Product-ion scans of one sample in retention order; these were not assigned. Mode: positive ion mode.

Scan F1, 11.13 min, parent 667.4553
311.2973 4
312.3054 2
409.2669 3
438.2856 3
604.5647 2
664.6180 2
665.4996 2
667.4545 100

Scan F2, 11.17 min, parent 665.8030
311.2947 100
389.2599 30
467.3191 49
662.0338 32
663.4588 66

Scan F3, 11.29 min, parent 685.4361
683.4434 1
685.4349 100

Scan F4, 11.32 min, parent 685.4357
685.4363 100

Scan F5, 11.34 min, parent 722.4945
439.1954 2
495.2683 9
496.2735 2
551.3267 13
552.3346 2
607.3271 1
607.3848 7
608.3964 2
609.3947 1
663.4558 7
664.4534 2
685.4360 100
686.3218 1
686.4395 34
687.4371 2
703.4506 3

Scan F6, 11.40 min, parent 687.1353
190.8990 2
380.7521 2
389.2487 2
409.2694 2
496.3246 2
621.3889 1
684.4532 1
685.4355 54
687.1369 100

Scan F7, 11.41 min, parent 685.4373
117.0909 5
682.5910 3
683.4412 8
685.4333 100

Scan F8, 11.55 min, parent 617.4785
331.9577 2
391.9724 2
393.9653 4
415.9699 3
438.2986 2
455.9876 7
475.9929 3
477.9915 4
540.0087 17
558.0170 4
559.5197 100
560.5211 35
561.5307 5
615.5093 2
615.5779 9

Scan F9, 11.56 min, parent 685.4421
559.5143 78
560.5308 22
683.5466 9
685.4366 100

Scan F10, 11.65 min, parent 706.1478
216.9228 3
299.0739 3
559.5112 3
706.1498 100

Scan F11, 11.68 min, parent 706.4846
270.3150 2
679.4586 3
706.4833 100

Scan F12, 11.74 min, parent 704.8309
223.0628 54
355.0727 76
447.2971 100

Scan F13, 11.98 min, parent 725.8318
158.9636 4
184.8884 4
226.9504 5
354.9792 4
397.1956 3
685.4360 10
686.4379 5
725.8301 100

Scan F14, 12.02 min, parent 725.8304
157.1224 3
216.9249 5
505.3372 3
679.4643 3
685.4285 8
686.4417 3
723.6149 3
725.8287 100

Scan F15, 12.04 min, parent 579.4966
216.9209 6
218.9164 5
576.4212 4
577.3687 5
579.4988 100

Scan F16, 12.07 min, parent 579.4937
206.8931 6
216.9240 11
576.4176 6
579.5006 100

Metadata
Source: Acinonyx jubatus
Instrument: maXis
Health: unhealthy (liver necrosis syndrome or other condition)
Material: feces
Title: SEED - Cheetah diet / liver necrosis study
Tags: cheetah, liver, diet, food, fecal
